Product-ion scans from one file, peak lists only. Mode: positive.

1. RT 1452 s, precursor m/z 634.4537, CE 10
(634.452 | 100)
(617.424 | 14)
(173.079 | 8)
(84.033 | 6)
(84.865 | 6)
(155.147 | 6)
(132.134 | 6)
(484.234 | 6)
(360.065 | 6)
(179.831 | 4)

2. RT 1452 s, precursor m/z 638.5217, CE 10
(638.521 | 100)
(621.496 | 14)
(112.046 | 7)
(208.212 | 7)
(382.418 | 7)
(421.892 | 7)
(502.498 | 7)
(453.252 | 7)
(603.141 | 7)
(197.183 | 6)

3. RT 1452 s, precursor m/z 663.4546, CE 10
(663.454 | 100)
(607.392 | 21)
(392.924 | 5)
(241.228 | 5)
(403.830 | 5)
(316.131 | 5)
(215.081 | 5)
(261.256 | 5)
(426.084 | 5)
(143.060 | 4)

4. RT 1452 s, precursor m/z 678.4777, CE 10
(678.478 | 100)
(661.451 | 17)
(173.079 | 6)
(132.856 | 5)
(645.961 | 5)
(335.257 | 5)
(69.966 | 5)
(362.450 | 5)
(582.251 | 5)
(325.675 | 5)

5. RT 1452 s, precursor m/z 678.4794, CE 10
(678.479 | 100)
(661.453 | 14)
(173.078 | 9)
(200.999 | 8)
(658.352 | 7)
(291.234 | 7)
(346.075 | 7)
(499.332 | 7)
(349.808 | 7)
(342.182 | 6)

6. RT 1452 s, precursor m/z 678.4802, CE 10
(678.478 | 100)
(661.451 | 12)
(173.078 | 10)
(343.125 | 5)
(240.128 | 5)
(148.984 | 5)
(76.923 | 5)
(672.830 | 5)
(103.945 | 5)
(577.832 | 5)

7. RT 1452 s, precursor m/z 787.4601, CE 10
(787.459 | 100)
(184.072 | 17)
(603.536 | 2)
(87.054 | 1)
(133.085 | 1)
(86.059 | 1)

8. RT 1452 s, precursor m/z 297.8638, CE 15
(80.948 | 100)
(229.996 | 65)
(90.977 | 49)
(199.003 | 12)
(136.062 | 10)
(262.143 | 9)
(217.014 | 9)
(274.845 | 7)
(279.232 | 7)
(233.899 | 6)

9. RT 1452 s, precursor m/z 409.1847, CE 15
(409.183 | 100)
(80.948 | 5)
(178.229 | 4)
(386.798 | 3)
(340.863 | 3)
(278.892 | 2)
(341.865 | 2)
(362.805 | 2)
(367.792 | 2)
(210.843 | 2)

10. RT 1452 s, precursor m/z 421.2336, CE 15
(421.233 | 100)
(357.233 | 4)
(321.144 | 2)
(403.038 | 2)
(80.948 | 2)
(357.796 | 2)
(176.223 | 2)
(190.997 | 2)
(290.006 | 2)
(206.197 | 2)

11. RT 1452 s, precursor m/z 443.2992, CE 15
(443.298 | 100)
(228.998 | 6)
(226.951 | 5)
(374.927 | 3)
(306.895 | 3)
(375.927 | 2)
(173.079 | 2)
(178.224 | 2)
(107.967 | 1)
(230.993 | 1)

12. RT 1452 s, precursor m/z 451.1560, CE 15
(428.141 | 100)
(446.152 | 62)
(451.156 | 25)
(410.131 | 14)
(446.190 | 9)
(427.719 | 9)
(282.905 | 7)
(386.803 | 7)
(80.948 | 7)
(300.915 | 7)

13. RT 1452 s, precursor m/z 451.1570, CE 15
(428.141 | 100)
(446.151 | 54)
(451.155 | 26)
(410.131 | 14)
(427.719 | 12)
(80.948 | 9)
(428.177 | 9)
(367.695 | 5)
(282.906 | 5)
(54.986 | 5)

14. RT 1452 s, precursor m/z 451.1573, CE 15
(428.141 | 100)
(446.152 | 56)
(451.157 | 29)
(446.189 | 8)
(428.178 | 7)
(80.948 | 7)
(427.719 | 6)
(410.132 | 6)
(429.140 | 5)
(382.835 | 5)

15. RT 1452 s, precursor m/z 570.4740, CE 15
(570.474 | 100)
(227.201 | 11)
(311.295 | 8)
(536.403 | 6)
(473.822 | 5)
(499.414 | 5)
(406.492 | 5)
(152.966 | 5)
(255.236 | 4)
(314.376 | 4)

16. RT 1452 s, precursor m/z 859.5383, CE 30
(859.538 | 100)
(283.016 | 11)
(89.056 | 1)
(184.070 | 1)
(577.517 | 1)
(71.082 | 1)

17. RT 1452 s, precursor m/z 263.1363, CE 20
(263.136 | 100)
(178.214 | 1)

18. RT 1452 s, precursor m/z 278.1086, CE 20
(278.109 | 100)
(80.948 | 8)
(178.226 | 6)
(233.070 | 5)
(234.074 | 4)
(100.112 | 4)
(255.127 | 4)
(254.895 | 3)
(262.308 | 3)
(230.025 | 3)

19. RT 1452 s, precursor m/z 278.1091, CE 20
(278.109 | 100)
(80.948 | 9)
(233.070 | 6)
(90.977 | 3)
(178.227 | 3)
(213.924 | 3)
(261.309 | 3)
(254.861 | 3)
(276.182 | 3)
(257.988 | 3)

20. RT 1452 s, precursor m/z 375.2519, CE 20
(375.251 | 100)
(90.977 | 4)
(311.878 | 1)
(116.116 | 1)
(148.180 | 1)
(249.210 | 1)
(292.313 | 1)
(201.966 | 1)
(90.885 | 1)
(228.944 | 1)

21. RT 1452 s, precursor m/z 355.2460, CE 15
(355.246 | 100)
(331.916 | 2)
(308.900 | 2)
(228.998 | 2)

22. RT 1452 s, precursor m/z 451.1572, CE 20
(428.141 | 100)
(446.152 | 58)
(451.158 | 22)
(80.948 | 10)
(314.848 | 9)
(282.906 | 8)
(446.189 | 8)
(428.177 | 7)
(410.129 | 6)
(358.230 | 6)

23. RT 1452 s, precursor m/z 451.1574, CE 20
(428.141 | 100)
(446.152 | 58)
(451.158 | 19)
(80.948 | 17)
(446.189 | 9)
(427.720 | 7)
(410.132 | 7)
(192.084 | 5)
(223.247 | 5)
(178.226 | 5)

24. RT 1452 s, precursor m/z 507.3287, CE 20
(507.329 | 100)
(178.228 | 4)
(90.977 | 3)
(220.934 | 3)
(288.922 | 3)
(443.157 | 2)
(273.248 | 2)
(444.880 | 2)
(485.171 | 2)
(253.735 | 2)

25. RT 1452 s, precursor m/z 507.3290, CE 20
(507.329 | 100)
(220.934 | 3)
(89.060 | 2)
(83.966 | 1)
(288.922 | 1)
(406.764 | 1)
(90.977 | 1)
(431.897 | 1)
(80.948 | 1)
(370.271 | 1)

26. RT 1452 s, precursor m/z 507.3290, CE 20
(507.329 | 100)
(90.977 | 3)
(204.058 | 2)
(220.935 | 2)
(89.060 | 2)
(91.931 | 2)
(337.868 | 2)
(219.234 | 2)
(291.226 | 2)
(76.092 | 2)

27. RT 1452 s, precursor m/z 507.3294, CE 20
(507.330 | 100)
(220.934 | 1)
(247.868 | 1)
(80.948 | 1)
(474.007 | 1)
(74.084 | 1)
(278.213 | 1)
(380.708 | 1)
(207.143 | 1)
(88.019 | 1)

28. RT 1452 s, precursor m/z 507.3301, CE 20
(507.330 | 100)
(461.166 | 1)
(110.990 | 1)
(219.047 | 1)
(89.060 | 1)
(59.049 | 1)
(480.471 | 1)
(261.246 | 1)
(464.824 | 1)
(143.902 | 1)

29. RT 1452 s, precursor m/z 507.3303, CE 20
(507.330 | 100)
(178.230 | 1)
(308.950 | 1)
(188.806 | 1)
(461.167 | 1)
(426.849 | 1)
(327.023 | 1)
(158.882 | 1)
(277.179 | 1)
(298.955 | 1)

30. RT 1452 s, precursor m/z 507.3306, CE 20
(507.330 | 100)
(443.158 | 3)
(178.226 | 3)
(415.288 | 1)
(358.201 | 1)
(387.090 | 1)
(327.230 | 1)
(235.227 | 1)
(214.816 | 1)
(249.215 | 1)

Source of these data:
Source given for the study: Homo sapiens
Title: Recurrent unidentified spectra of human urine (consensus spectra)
